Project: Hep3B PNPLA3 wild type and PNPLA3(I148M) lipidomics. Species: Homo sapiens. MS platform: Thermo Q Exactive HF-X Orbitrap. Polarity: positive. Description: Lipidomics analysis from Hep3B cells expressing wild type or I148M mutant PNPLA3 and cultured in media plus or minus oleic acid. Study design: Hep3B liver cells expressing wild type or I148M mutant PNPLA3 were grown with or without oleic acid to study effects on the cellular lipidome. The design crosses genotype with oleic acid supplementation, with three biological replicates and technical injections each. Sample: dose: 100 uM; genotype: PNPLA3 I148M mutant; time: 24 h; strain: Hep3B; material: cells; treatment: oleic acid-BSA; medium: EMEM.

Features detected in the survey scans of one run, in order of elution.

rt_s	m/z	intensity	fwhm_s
710	1493.1328	1.3e6	14
710	828.6219	8.1e5	9
710	741.6297	6.1e5	6
711	1538.1950	3.4e6	11
711	214.5083	1.9e6	9
711	784.6688	1.6e6	10
711	682.5394	1.5e6	10
711	794.5945	1.4e6	6
711	1532.1529	1.2e6	11
711	843.5822	9.1e5	10
712	753.6754	5.0e6	12
712	746.6485	2.4e6	17
712	1505.2176	6.0e5	6
712	1052.7091	4.9e6	8
712	860.6165	2.7e6	18
712	1530.1459	1.9e6	12
712	740.6382	1.3e6	12
712	1554.1424	5.7e5	19
714	1563.2051	1.5e6	13
714	1492.1289	1.5e6	13
714	710.5601	1.4e6	8
714	754.0032	6.2e5	5
715	749.5786	7.5e6	17
715	570.5466	1.7e6	7
715	861.6198	1.5e6	14
715	302.7890	6.4e5	7
716	818.6049	2.2e6	31
716	743.6040	1.4e6	14
716	1525.1905	1.3e6	10
716	1488.0992	1.2e6	7
716	852.5728	1.1e6	12
716	703.5409	6.7e5	23
717	777.5603	1.1e6	13
717	788.5935	7.5e5	14
717	765.5231	6.5e5	4
718	339.2890	5.0e6	9
718	341.3048	3.0e6	7
718	367.3203	2.8e6	9
718	1556.1627	1.7e6	17
718	803.5782	1.7e6	9
718	1520.1515	1.6e6	7
718	1518.1435	1.3e6	18
718	1550.1164	1.1e6	12
718	591.5327	1.1e6	12
718	814.6116	1.0e6	18
718	617.5500	8.2e5	5
718	932.6203	6.6e5	16
719	820.6089	3.8e6	10
719	1576.1292	1.1e6	10
719	1513.1027	9.9e5	6
719	748.5348	7.7e5	12
719	856.5812	7.0e5	17
719	564.5063	6.4e5	5
719	655.5643	6.2e5	6
719	625.5184	4.7e6	7
719	1553.1329	1.1e6	14
719	1516.1245	7.6e5	13
719	1524.0937	6.6e5	11
719	1508.0696	6.5e5	5
719	1582.1789	6.5e5	12
719	1523.1639	6.2e5	6
720	833.5858	3.9e6	34
720	807.6359	2.5e6	10
720	1519.1474	2.1e6	11
720	911.5612	2.0e6	6
720	1514.1117	1.6e6	14
720	1521.1564	1.5e6	23
720	1657.1208	1.4e6	6
720	1510.0809	9.0e5	10
720	1532.0669	7.5e5	5
720	1655.1128	6.3e5	4
720	817.3885	5.2e5	18
721	818.5675	3.8e6	12
721	653.5493	1.5e6	5
721	563.5030	1.4e6	10
721	1539.1163	1.3e6	7
721	584.4727	1.1e6	36
721	685.2037	1.1e6	20
721	1512.0975	8.8e5	10
721	659.5127	8.1e5	29
721	674.5106	7.7e5	17
722	930.6051	1.9e6	6
722	1578.1428	1.1e6	11
722	628.4987	1.0e6	54
722	632.5244	9.4e5	13
722	1544.1550	7.8e5	7
722	694.5644	5.3e5	9
723	1515.1191	1.1e6	20
723	1560.0992	9.9e5	10
724	832.5823	7.2e6	34
724	1540.1275	1.7e6	10
724	796.6285	5.4e5	10
725	790.5354	3.7e6	10
725	1536.0967	1.6e6	9
725	1498.0850	1.3e6	7
725	651.5343	1.0e6	12
725	848.5542	1.0e6	13
725	774.8161	5.6e5	4
726	627.5341	5.6e6	9
726	717.5607	3.8e6	19
726	589.5185	3.4e6	9
726	752.5199	1.2e6	9
726	784.5181	1.1e6	14
726	1565.1311	7.9e5	10
726	1579.1506	7.8e5	13
726	384.3254	5.2e5	25
726	692.5582	2.6e6	22
726	1522.0805	1.1e6	5
726	583.5089	8.1e5	8
726	803.8973	6.1e5	9
727	766.3460	9.7e5	12
727	512.4152	8.7e5	57
727	778.8997	7.5e5	15
727	848.6173	7.3e5	30
727	452.3941	5.5e5	21
727	700.6059	5.1e5	24
728	713.6550	3.1e6	8
728	684.2024	1.3e6	21
728	668.6164	1.2e6	21
728	227.0700	1.1e6	57
728	1306.0639	8.8e5	7
729	502.4978	3.8e6	6
729	582.5562	2.6e6	9
729	526.4310	1.7e6	66
729	665.5979	1.5e6	24
729	1332.0794	1.1e6	9
729	1500.0948	1.1e6	10
729	1526.1087	9.7e5	19
729	1313.1066	9.0e5	8
729	767.6251	6.7e5	10
729	1508.0665	6.4e5	7
729	1496.0792	6.3e5	6
730	613.5187	4.1e6	7
730	264.2683	3.5e6	8
730	576.4748	2.6e6	8
730	1076.0311	1.5e6	5
730	824.6067	1.2e6	19
730	282.2789	7.8e5	10
730	1507.1441	7.4e5	5
730	790.5916	6.8e5	16
730	828.6203	5.6e5	25
731	1078.7248	7.8e5	9
732	600.4675	1.2e6	34
732	1124.9761	1.0e6	7
732	1307.0661	7.1e5	10
732	738.5401	5.2e5	15
732	667.6128	2.0e6	31
732	772.5187	1.3e6	21
732	556.4413	1.2e6	43
732	803.5631	8.6e5	16
732	609.5239	5.7e5	9
733	592.5373	9.3e5	14
733	864.5738	8.8e5	10
733	693.6862	8.6e5	8
733	526.5191	7.1e5	7
734	840.5725	2.1e6	12
734	901.5784	1.2e6	7
734	582.5088	6.0e5	19
734	311.2576	6.0e5	13
735	918.6060	4.0e6	6
735	641.5495	3.0e6	7
735	802.5605	1.7e6	15
735	683.6078	1.5e6	28
735	644.4938	9.8e5	59
736	838.5581	4.1e6	11
736	665.6546	1.9e6	34
736	658.5093	1.5e6	63
736	658.5401	1.5e6	9
736	708.5531	8.0e5	8
736	679.4690	5.7e5	9
737	719.6060	2.8e6	11
737	836.5433	2.7e6	11
737	886.6312	2.4e6	14
737	591.5343	2.2e6	15
737	687.6307	1.1e6	29
737	845.5871	9.1e5	9
737	663.4947	6.5e5	11
737	804.5521	5.6e5	18
737	923.5624	5.2e5	5
737	849.5581	5.2e5	9
738	723.6014	1.9e6	22
738	274.2737	1.7e6	24
738	729.6601	1.4e6	19
738	735.6319	5.1e5	11
739	681.6499	5.2e6	35
739	699.6030	1.2e6	24
739	718.6455	1.0e6	33
739	666.6009	8.0e5	29
739	742.5741	1.9e6	17
739	572.5244	1.2e6	6
739	833.6517	7.0e5	10
739	708.6085	6.3e5	21
739	613.4797	6.1e5	8
739	730.6820	5.1e5	11
740	844.5839	1.7e6	9
740	688.5200	7.8e5	52
740	707.4899	5.7e5	16
741	702.6214	7.1e6	36
741	577.5184	3.9e6	13
741	745.6556	2.4e6	15
